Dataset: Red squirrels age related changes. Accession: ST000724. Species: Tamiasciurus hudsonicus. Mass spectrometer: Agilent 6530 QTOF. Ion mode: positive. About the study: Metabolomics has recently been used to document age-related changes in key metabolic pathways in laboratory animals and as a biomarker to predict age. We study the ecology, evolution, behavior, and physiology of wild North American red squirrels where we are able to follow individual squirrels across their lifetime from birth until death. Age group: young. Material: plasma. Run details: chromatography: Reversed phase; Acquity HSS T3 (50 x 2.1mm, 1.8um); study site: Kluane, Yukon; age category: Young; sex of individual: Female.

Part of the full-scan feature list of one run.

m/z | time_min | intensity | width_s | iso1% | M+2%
133.930 | 25.35 | 3.4e3 | 6 | - | -
866.546 | 25.35 | 3.3e3 | 6 | 61 | 67
174.958 | 25.36 | 6.1e3 | 6 | - | -
176.953 | 25.36 | 3.3e3 | 8 | - | -
784.585 | 25.37 | 6.6e3 | 10 | - | -
846.594 | 25.37 | 5.0e3 | 7 | 71 | -
762.588 | 25.37 | 3.9e3 | 9 | 40 | -
671.574 | 25.37 | 3.9e3 | 5 | 52 | -
155.004 | 25.37 | 3.4e3 | 10 | - | -
886.555 | 25.37 | 2.6e3 | 8 | - | -
144.970 | 25.37 | 2.6e3 | 6 | - | -
798.562 | 25.38 | 1.4e4 | 2 | 50 | -
892.554 | 25.38 | 3.7e3 | 6 | 63 | 47
663.496 | 25.38 | 3.3e3 | 4 | 48 | -
407.762 | 25.38 | 3.1e3 | 3 | - | -
884.606 | 25.38 | 3.1e3 | 4 | - | -
603.299 | 25.38 | 2.8e3 | 5 | 47 | -
887.556 | 25.38 | 2.7e3 | 7 | - | -
826.596 | 25.38 | 2.7e3 | 6 | - | -
885.564 | 25.38 | 2.6e3 | 7 | - | -
848.613 | 25.38 | 8.0e3 | 6 | 62 | -
870.590 | 25.38 | 4.4e3 | 3 | 57 | -
807.575 | 25.38 | 3.8e3 | 20 | - | -
850.596 | 25.38 | 2.8e3 | 8 | - | -
392.780 | 25.39 | 6.9e3 | 5 | 55 | -
799.082 | 25.40 | 3.6e3 | 6 | 39 | -
896.565 | 25.40 | 3.5e3 | 13 | 64 | -
401.765 | 25.40 | 3.2e3 | 4 | 47 | -
902.577 | 25.40 | 2.8e3 | 16 | - | -
808.095 | 25.41 | 3.7e3 | 6 | - | -
365.180 | 25.41 | 2.9e3 | 7 | 34 | -
427.784 | 25.41 | 2.9e3 | 7 | 42 | -
506.362 | 25.42 | 1.3e4 | 9 | 34 | 7
399.296 | 25.42 | 1.0e4 | 7 | - | -
447.284 | 25.42 | 4.1e3 | 7 | 64 | -
433.772 | 25.42 | 4.1e3 | 8 | - | -
428.792 | 25.42 | 2.7e3 | 6 | - | -
831.587 | 25.43 | 1.5e4 | 6 | 101 | -
434.772 | 25.43 | 7.4e3 | 8 | - | -
805.097 | 25.43 | 6.7e3 | 5 | 102 | -
507.362 | 25.43 | 4.1e3 | 9 | 23 | -
435.772 | 25.43 | 4.0e3 | 7 | 46 | -
815.086 | 25.43 | 3.5e3 | 5 | - | -
914.545 | 25.43 | 3.0e3 | 16 | - | -
363.183 | 25.43 | 7.6e3 | 7 | 25 | -
841.075 | 25.43 | 6.2e3 | 6 | 88 | -
833.087 | 25.43 | 4.3e3 | 6 | - | -
399.798 | 25.44 | 4.7e3 | 5 | - | -
434.273 | 25.44 | 2.7e3 | 8 | - | -
770.581 | 25.45 | 1.7e4 | 8 | 48 | -
426.788 | 25.45 | 7.8e3 | 8 | 27 | -
762.632 | 25.45 | 5.1e3 | 4 | - | -
435.273 | 25.45 | 3.5e3 | 9 | - | -
811.076 | 25.45 | 2.8e3 | 6 | 50 | -
843.584 | 25.46 | 3.0e3 | 16 | 72 | -
792.559 | 25.47 | 6.1e3 | 5 | - | -
704.559 | 25.48 | 3.0e3 | 5 | 41 | -
816.596 | 25.48 | 1.4e4 | 5 | 46 | -
802.061 | 25.49 | 5.1e3 | 6 | - | -
617.515 | 25.50 | 1.5e4 | 5 | 46 | 15
634.542 | 25.51 | 9.6e3 | 5 | 44 | 12
599.504 | 25.51 | 8.8e3 | 5 | 46 | 18
328.235 | 25.51 | 3.5e3 | 6 | 53 | -
953.543 | 25.51 | 3.2e3 | 16 | - | -
663.457 | 25.53 | 1.3e4 | 5 | 53 | 13
395.757 | 25.53 | 1.1e4 | 5 | 51 | -
708.513 | 25.53 | 4.3e3 | 5 | 58 | -
270.605 | 25.53 | 2.7e3 | 5 | 35 | -
846.598 | 25.53 | 1.7e4 | 6 | 59 | 21
685.437 | 25.53 | 1.6e4 | 5 | 45 | 14
736.544 | 25.53 | 6.2e3 | 5 | 53 | 22
842.603 | 25.54 | 9.1e3 | 10 | 60 | -
806.581 | 25.54 | 4.2e3 | 20 | 52 | -
409.766 | 25.54 | 2.8e3 | 5 | - | -
400.778 | 25.55 | 8.5e3 | 5 | 52 | -
782.580 | 25.55 | 7.9e3 | 10 | - | -
792.585 | 25.56 | 1.1e4 | 4 | 51 | -
804.564 | 25.56 | 3.2e3 | 3 | - | -
408.765 | 25.56 | 2.9e3 | 5 | 60 | -
781.599 | 25.57 | 5.6e3 | 5 | - | -
862.627 | 25.58 | 6.9e3 | 8 | 52 | -
885.576 | 25.58 | 2.8e3 | 6 | - | -
807.623 | 25.59 | 5.5e3 | 6 | - | -
783.575 | 25.59 | 4.5e3 | 10 | - | -
520.377 | 25.59 | 3.3e3 | 6 | 37 | -
884.597 | 25.59 | 2.9e3 | 9 | - | -
383.757 | 25.60 | 8.7e3 | 6 | 49 | -
258.606 | 25.60 | 2.7e3 | 3 | - | -
860.613 | 25.61 | 1.5e4 | 8 | 51 | -
419.785 | 25.61 | 1.2e4 | 6 | 49 | -
633.310 | 25.61 | 5.5e3 | 7 | 39 | 22
438.791 | 25.61 | 2.6e3 | 8 | 63 | -
828.589 | 25.63 | 3.5e3 | 10 | 78 | -
844.603 | 25.63 | 3.4e3 | 10 | - | -
879.740 | 25.63 | 3.0e3 | 9 | - | -
885.564 | 25.63 | 2.8e3 | 3 | - | -
369.352 | 25.63 | 4.7e3 | 11 | 31 | -
138.972 | 25.63 | 3.9e3 | 16 | - | -
933.720 | 25.63 | 3.5e3 | 11 | 57 | 37
549.487 | 25.63 | 3.4e3 | 4 | 50 | -
880.559 | 25.63 | 3.0e3 | 9 | 61 | 51
182.971 | 25.64 | 6.2e3 | 16 | - | -
671.574 | 25.64 | 4.0e3 | 9 | - | -
205.987 | 25.64 | 3.0e3 | 17 | - | -
159.982 | 25.65 | 6.0e3 | 16 | - | -
176.953 | 25.65 | 3.2e3 | 12 | - | -
185.988 | 25.65 | 3.0e3 | 28 | - | -
833.593 | 25.65 | 2.8e3 | 4 | - | -
427.773 | 25.65 | 2.7e3 | 6 | 58 | -
417.788 | 25.66 | 8.2e3 | 4 | 67 | -
426.779 | 25.66 | 5.3e3 | 5 | 55 | -
605.315 | 25.66 | 5.0e3 | 5 | 44 | -
427.778 | 25.66 | 2.7e3 | 8 | - | -
868.560 | 25.68 | 3.4e3 | 4 | 60 | 71
850.626 | 25.68 | 4.0e3 | 5 | 61 | -
734.603 | 25.68 | 3.8e3 | 5 | 42 | -
815.091 | 25.68 | 3.2e3 | 5 | 62 | -
820.078 | 25.68 | 2.7e3 | 6 | - | -
785.651 | 25.69 | 1.6e4 | 5 | - | -
872.584 | 25.69 | 4.5e3 | 4 | - | -
396.765 | 25.69 | 4.2e3 | 5 | 58 | -
820.088 | 25.69 | 3.6e3 | 5 | - | -
791.063 | 25.70 | 5.5e3 | 3 | - | -
506.361 | 25.72 | 1.8e4 | 10 | - | -
421.772 | 25.72 | 4.4e3 | 9 | 58 | -
809.087 | 25.73 | 6.0e3 | 8 | - | -
341.179 | 25.73 | 3.7e3 | 10 | 23 | -
816.577 | 25.74 | 8.4e3 | 7 | 103 | -
507.365 | 25.74 | 5.4e3 | 11 | 21 | -
799.600 | 25.75 | 7.9e3 | 7 | 99 | -
810.086 | 25.75 | 2.6e3 | 12 | - | -
339.183 | 25.76 | 8.9e3 | 10 | 23 | -
405.789 | 25.77 | 6.8e3 | 10 | 56 | -
787.063 | 25.77 | 3.4e3 | 8 | 69 | -
415.781 | 25.77 | 2.8e3 | 7 | 42 | -
392.763 | 25.78 | 3.4e3 | 6 | 45 | -
768.551 | 25.78 | 1.0e4 | 7 | 45 | -
392.759 | 25.78 | 2.8e3 | 5 | - | -
415.284 | 25.78 | 2.7e3 | 10 | - | -
435.286 | 25.79 | 5.1e3 | 11 | 61 | -
779.069 | 25.79 | 4.9e3 | 5 | 35 | -
384.765 | 25.80 | 8.8e3 | 5 | 44 | -
787.607 | 25.80 | 6.4e3 | 20 | - | -
929.545 | 25.82 | 4.0e3 | 16 | 74 | -
819.104 | 25.82 | 3.8e3 | 6 | 70 | -
890.542 | 25.82 | 3.2e3 | 12 | - | -
425.312 | 25.83 | 8.7e3 | 6 | 62 | -
826.611 | 25.83 | 3.1e3 | 4 | - | -
434.295 | 25.83 | 3.5e3 | 5 | 60 | -
878.582 | 25.83 | 3.1e3 | 12 | 62 | -
822.117 | 25.83 | 2.7e3 | 7 | 84 | -
761.647 | 25.84 | 9.5e3 | 6 | 52 | 17
906.586 | 25.84 | 3.5e3 | 7 | - | -
822.632 | 25.85 | 1.6e4 | 6 | 56 | 33
844.618 | 25.85 | 9.3e3 | 6 | 59 | 28
783.620 | 25.85 | 5.6e3 | 6 | - | -
868.562 | 25.85 | 5.6e3 | 11 | - | -
910.550 | 25.85 | 3.2e3 | 39 | 54 | -
870.562 | 25.85 | 3.1e3 | 11 | 54 | -
806.576 | 25.85 | 3.0e3 | 13 | - | -
784.602 | 25.86 | 4.5e3 | 9 | - | -
639.500 | 25.86 | 4.0e3 | 5 | 41 | -
933.727 | 25.86 | 2.7e3 | 7 | 64 | -
802.581 | 25.88 | 9.8e3 | 6 | 51 | 30
890.552 | 25.88 | 2.6e3 | 8 | - | -
862.611 | 25.88 | 3.7e3 | 13 | 64 | -
869.566 | 25.88 | 3.3e3 | 12 | - | -
885.568 | 25.88 | 2.6e3 | 3 | - | -
831.689 | 25.90 | 5.0e3 | 6 | - | -
776.585 | 25.90 | 4.8e3 | 10 | - | -
821.614 | 25.90 | 4.1e3 | 8 | - | -
760.609 | 25.91 | 8.5e3 | 9 | - | -
798.627 | 25.91 | 6.5e3 | 11 | 61 | -
645.310 | 25.91 | 5.2e3 | 6 | 52 | -
824.103 | 25.91 | 2.8e3 | 11 | - | -
532.378 | 25.91 | 2.8e3 | 6 | 36 | -
783.602 | 25.92 | 4.2e3 | 4 | - | -
406.302 | 25.93 | 4.1e3 | 8 | 62 | -
853.690 | 25.93 | 3.9e3 | 7 | - | -
848.619 | 25.93 | 1.5e4 | 8 | 58 | 24
689.515 | 25.94 | 8.0e3 | 5 | 44 | -
313.274 | 25.95 | 4.3e3 | 5 | 26 | -
316.235 | 25.96 | 4.9e3 | 5 | 49 | -
638.573 | 25.96 | 4.0e3 | 5 | 51 | -
756.581 | 25.96 | 3.0e3 | 10 | 45 | -
897.689 | 25.97 | 4.5e3 | 9 | - | -
735.587 | 25.97 | 3.3e3 | 5 | 60 | -
877.719 | 25.97 | 2.9e3 | 11 | - | -
833.624 | 25.98 | 4.6e3 | 6 | - | -
426.793 | 26.00 | 1.8e4 | 11 | 56 | -
619.296 | 26.00 | 1.3e4 | 9 | 46 | -
766.572 | 26.00 | 4.4e3 | 6 | - | -
760.597 | 26.00 | 3.8e3 | 4 | - | -
834.099 | 26.00 | 3.1e3 | 10 | 43 | -
916.561 | 26.00 | 2.6e3 | 13 | 69 | -
506.361 | 26.01 | 5.0e3 | 4 | 41 | -
955.561 | 26.01 | 4.2e3 | 9 | 73 | -
904.596 | 26.01 | 3.6e3 | 15 | - | -
840.630 | 26.01 | 3.2e3 | 14 | - | -
908.538 | 26.01 | 2.8e3 | 19 | - | -
886.616 | 26.02 | 4.3e3 | 9 | 74 | -
906.553 | 26.02 | 2.7e3 | 14 | 76 | -
894.574 | 26.03 | 7.9e3 | 15 | 58 | 56
860.616 | 26.03 | 1.1e4 | 7 | 61 | -
776.611 | 26.03 | 6.9e3 | 5 | 52 | -
885.552 | 26.04 | 3.0e3 | 17 | - | -
825.622 | 26.05 | 3.3e3 | 10 | - | -
774.643 | 26.06 | 3.3e3 | 5 | - | -
305.019 | 26.06 | 2.9e3 | 23 | - | -
821.645 | 26.07 | 1.5e4 | 7 | 56 | 25
909.548 | 26.07 | 4.7e3 | 38 | - | -
603.532 | 26.07 | 2.7e3 | 17 | - | -
99.969 | 26.08 | 1.6e4 | 67 | - | -
173.962 | 26.08 | 8.6e3 | 66 | - | -
809.605 | 26.08 | 4.3e3 | 17 | - | -
801.670 | 26.08 | 4.3e3 | 6 | - | -
419.308 | 26.08 | 3.6e3 | 7 | 55 | -
784.569 | 26.08 | 3.1e3 | 4 | - | -
820.620 | 26.09 | 9.6e3 | 8 | - | -
670.562 | 26.09 | 6.7e3 | 10 | - | -
182.970 | 26.10 | 7.0e3 | 65 | - | -
101.965 | 26.10 | 6.8e3 | 67 | - | -
98.962 | 26.10 | 3.7e3 | 67 | - | -
660.559 | 26.10 | 3.1e3 | 7 | 67 | -
188.979 | 26.10 | 2.8e3 | 67 | - | -
627.535 | 26.10 | 2.8e3 | 19 | - | -
671.574 | 26.11 | 1.7e4 | 10 | 45 | -
140.995 | 26.11 | 1.4e4 | 67 | - | -
669.559 | 26.12 | 1.3e4 | 9 | - | -
647.328 | 26.12 | 4.5e3 | 7 | 43 | -
778.575 | 26.12 | 4.0e3 | 10 | 55 | -
110.008 | 26.12 | 3.5e3 | 80 | - | -
214.988 | 26.12 | 3.3e3 | 65 | - | -
854.725 | 26.13 | 3.0e3 | 30 | - | -
626.600 | 26.13 | 2.6e3 | 3 | - | -
701.548 | 26.13 | 1.1e4 | 9 | - | -
808.616 | 26.13 | 6.5e3 | 3 | - | -
648.591 | 26.13 | 5.1e3 | 5 | 47 | -
938.747 | 26.13 | 2.6e3 | 8 | - | -
848.656 | 26.14 | 2.7e3 | 13 | - | -
893.725 | 26.16 | 1.4e4 | 19 | 65 | 32
798.637 | 26.18 | 1.5e4 | 10 | - | -
937.747 | 26.18 | 3.9e3 | 27 | 67 | -
616.564 | 26.19 | 1.8e4 | 6 | 44 | 12
761.603 | 26.19 | 8.8e3 | 5 | 57 | -
864.649 | 26.19 | 6.9e3 | 8 | 55 | 22
594.583 | 26.20 | 1.7e4 | 5 | 44 | 11
786.606 | 26.20 | 1.4e4 | 38 | 53 | -
576.573 | 26.20 | 1.1e4 | 5 | 50 | 11
339.289 | 26.20 | 6.7e3 | 6 | 28 | -
758.577 | 26.20 | 5.2e3 | 15 | 52 | -
658.491 | 26.20 | 3.0e3 | 8 | - | -
667.657 | 26.20 | 2.9e3 | 3 | - | -
756.591 | 26.21 | 1.1e4 | 10 | 53 | -
810.622 | 26.21 | 1.1e4 | 9 | - | -
650.573 | 26.21 | 8.7e3 | 8 | 47 | -
337.274 | 26.21 | 6.5e3 | 5 | 23 | -
703.497 | 26.21 | 6.2e3 | 4 | 54 | -
760.581 | 26.21 | 5.9e3 | 14 | - | -
675.452 | 26.21 | 5.9e3 | 7 | 43 | 54
700.481 | 26.21 | 4.8e3 | 8 | - | -
329.243 | 26.22 | 1.4e4 | 7 | 44 | -
840.649 | 26.22 | 1.4e4 | 10 | 57 | 21
709.502 | 26.22 | 4.4e3 | 6 | 44 | -
651.572 | 26.22 | 4.2e3 | 7 | - | -
714.454 | 26.23 | 8.3e3 | 7 | 57 | 19
657.487 | 26.23 | 5.7e3 | 8 | - | -
772.618 | 26.23 | 1.2e4 | 8 | 54 | 23
569.369 | 26.23 | 7.1e3 | 6 | 42 | 20
773.625 | 26.24 | 6.0e3 | 13 | - | -
706.577 | 26.24 | 3.8e3 | 5 | - | -
800.668 | 26.25 | 1.2e4 | 10 | 36 | -
770.603 | 26.25 | 8.6e3 | 7 | 53 | -
794.603 | 26.26 | 4.0e3 | 10 | 61 | -
862.632 | 26.27 | 5.8e3 | 10 | 68 | -
780.583 | 26.27 | 4.2e3 | 12 | 56 | -
653.484 | 26.28 | 9.2e3 | 6 | 40 | 17
821.648 | 26.28 | 7.4e3 | 5 | - | -
823.630 | 26.28 | 3.0e3 | 12 | - | -
752.560 | 26.28 | 9.1e3 | 6 | 57 | 24
808.595 | 26.28 | 6.2e3 | 11 | - | -
813.676 | 26.28 | 5.4e3 | 11 | - | -
835.659 | 26.28 | 3.7e3 | 8 | - | -
619.307 | 26.28 | 2.7e3 | 7 | 39 | -
832.665 | 26.29 | 1.6e4 | 4 | 53 | -
420.793 | 26.29 | 3.6e3 | 8 | 50 | -
384.764 | 26.29 | 2.9e3 | 6 | - | -
951.737 | 26.30 | 2.6e3 | 16 | - | -
608.998 | 26.31 | 3.3e3 | 66 | - | -
853.723 | 26.32 | 4.6e3 | 26 | - | -
674.602 | 26.33 | 4.6e3 | 7 | 44 | -
185.988 | 26.33 | 3.5e3 | 66 | - | -
744.588 | 26.33 | 3.1e3 | 7 | 60 | -
931.721 | 26.34 | 1.0e4 | 16 | - | -
692.534 | 26.34 | 3.7e3 | 8 | - | -
122.977 | 26.34 | 3.0e3 | 136 | - | -
924.793 | 26.34 | 2.7e3 | 12 | 75 | -
186.981 | 26.34 | 1.8e4 | 67 | - | -
691.540 | 26.34 | 7.3e3 | 6 | - | -
905.752 | 26.34 | 4.2e3 | 24 | - | -
837.677 | 26.34 | 3.7e3 | 7 | 54 | -
135.926 | 26.34 | 3.4e3 | 65 | - | -
185.109 | 26.34 | 3.0e3 | 35 | - | -
923.772 | 26.34 | 2.9e3 | 12 | - | -
701.554 | 26.35 | 1.6e4 | 15 | 53 | 20
933.749 | 26.35 | 4.1e3 | 19 | - | -
143.031 | 26.35 | 4.0e3 | 105 | - | -
615.503 | 26.35 | 3.1e3 | 7 | - | -
159.982 | 26.36 | 7.0e3 | 66 | - | -
932.717 | 26.36 | 6.3e3 | 17 | - | -
819.691 | 26.36 | 3.1e3 | 7 | - | -
879.742 | 26.37 | 1.6e4 | 27 | 57 | -
141.959 | 26.37 | 1.5e4 | 68 | - | -
637.499 | 26.37 | 1.1e4 | 5 | 43 | 22
878.728 | 26.37 | 5.1e3 | 16 | - | -
900.721 | 26.37 | 4.7e3 | 16 | 57 | -
885.559 | 26.37 | 3.2e3 | 25 | 64 | -
908.768 | 26.38 | 5.6e3 | 27 | - | -
138.972 | 26.38 | 4.6e3 | 66 | - | -
827.700 | 26.38 | 3.0e3 | 7 | - | -
74.097 | 26.39 | 3.1e3 | 21 | - | -
906.760 | 26.39 | 2.6e3 | 10 | - | -
929.757 | 26.39 | 1.5e4 | 15 | - | -
903.751 | 26.39 | 6.7e3 | 11 | 66 | -
689.572 | 26.39 | 4.3e3 | 10 | - | -
892.740 | 26.39 | 4.2e3 | 11 | - | -
666.613 | 26.39 | 3.5e3 | 9 | - | -
393.298 | 26.39 | 2.9e3 | 15 | - | -
902.793 | 26.39 | 2.7e3 | 5 | - | -
784.581 | 26.39 | 2.6e3 | 5 | - | -
927.744 | 26.40 | 1.4e4 | 14 | 65 | -
907.765 | 26.40 | 8.9e3 | 27 | - | -
174.957 | 26.40 | 8.6e3 | 65 | - | -
176.953 | 26.40 | 5.4e3 | 64 | - | -
690.611 | 26.40 | 4.5e3 | 11 | - | -
147.954 | 26.40 | 3.3e3 | 67 | - | -
909.765 | 26.40 | 3.3e3 | 12 | - | -
849.694 | 26.40 | 2.7e3 | 8 | - | -
902.803 | 26.40 | 2.7e3 | 9 | - | -
881.751 | 26.41 | 6.4e3 | 16 | - | -
133.931 | 26.41 | 5.3e3 | 132 | - | -
497.281 | 26.41 | 3.5e3 | 34 | - | -
889.694 | 26.41 | 2.8e3 | 18 | 63 | -
930.764 | 26.42 | 9.3e3 | 15 | - | -
877.727 | 26.42 | 8.2e3 | 15 | - | -
169.984 | 26.42 | 7.4e3 | 66 | - | -
142.990 | 26.42 | 5.8e3 | 67 | - | -
290.927 | 26.42 | 3.0e3 | 58 | - | -
139.983 | 26.42 | 2.9e3 | 67 | - | -
305.020 | 26.42 | 2.8e3 | 32 | - | -
875.723 | 26.43 | 4.2e3 | 7 | - | -
922.767 | 26.43 | 3.9e3 | 26 | - | -
882.752 | 26.44 | 3.1e3 | 14 | - | -
825.639 | 26.45 | 4.0e3 | 12 | 54 | -
799.650 | 26.46 | 3.0e3 | 9 | 66 | -
422.300 | 26.48 | 3.0e3 | 5 | 61 | -
862.630 | 26.49 | 5.7e3 | 10 | - | -
406.797 | 26.49 | 3.9e3 | 8 | - | -
605.316 | 26.49 | 4.7e3 | 9 | 42 | -
846.635 | 26.49 | 3.2e3 | 8 | - | -
882.593 | 26.50 | 1.1e4 | 7 | 67 | 31
442.812 | 26.50 | 3.9e3 | 6 | 42 | -
807.140 | 26.50 | 2.9e3 | 5 | - | -
754.574 | 26.51 | 1.1e4 | 7 | 46 | -
867.617 | 26.51 | 5.6e3 | 6 | 71 | -
824.642 | 26.51 | 4.1e3 | 9 | - | -
871.620 | 26.51 | 3.3e3 | 14 | - | -
869.628 | 26.51 | 3.2e3 | 4 | - | -
385.773 | 26.51 | 3.1e3 | 7 | - | -
872.601 | 26.51 | 2.9e3 | 9 | - | -
422.297 | 26.52 | 3.4e3 | 4 | - | -
928.585 | 26.52 | 2.8e3 | 5 | - | -
910.570 | 26.53 | 3.6e3 | 7 | - | -
782.589 | 26.53 | 3.2e3 | 10 | 67 | -
667.529 | 26.56 | 1.7e4 | 6 | 49 | -
878.719 | 26.56 | 3.6e3 | 10 | - | -
475.313 | 26.57 | 3.0e3 | 40 | - | -
850.647 | 26.57 | 2.9e3 | 9 | - | -
995.666 | 26.58 | 5.8e3 | 6 | 73 | -
780.582 | 26.59 | 2.9e3 | 8 | 63 | -
790.636 | 26.59 | 1.6e4 | 7 | 51 | 15
812.618 | 26.59 | 1.6e4 | 7 | - | -
870.608 | 26.60 | 2.6e3 | 7 | - | -
954.606 | 26.61 | 3.0e3 | 9 | - | -
887.607 | 26.63 | 3.0e3 | 8 | - | -
435.307 | 26.64 | 8.8e3 | 7 | 55 | -
436.306 | 26.64 | 5.4e3 | 6 | - | -
832.651 | 26.64 | 5.4e3 | 7 | 92 | -
434.305 | 26.64 | 2.9e3 | 9 | 50 | -
905.594 | 26.64 | 2.8e3 | 6 | - | -
852.653 | 26.64 | 2.7e3 | 6 | - | -
908.611 | 26.64 | 1.5e4 | 8 | 74 | 33
894.642 | 26.64 | 4.1e3 | 7 | 88 | -
431.805 | 26.64 | 2.6e3 | 7 | - | -
955.608 | 26.65 | 2.6e3 | 11 | - | -
808.588 | 26.66 | 3.9e3 | 15 | - | -
935.599 | 26.66 | 3.1e3 | 9 | 76 | -
618.578 | 26.67 | 2.8e3 | 4 | - | -
888.631 | 26.67 | 2.6e3 | 12 | - | -
851.648 | 26.69 | 2.7e3 | 11 | - | -
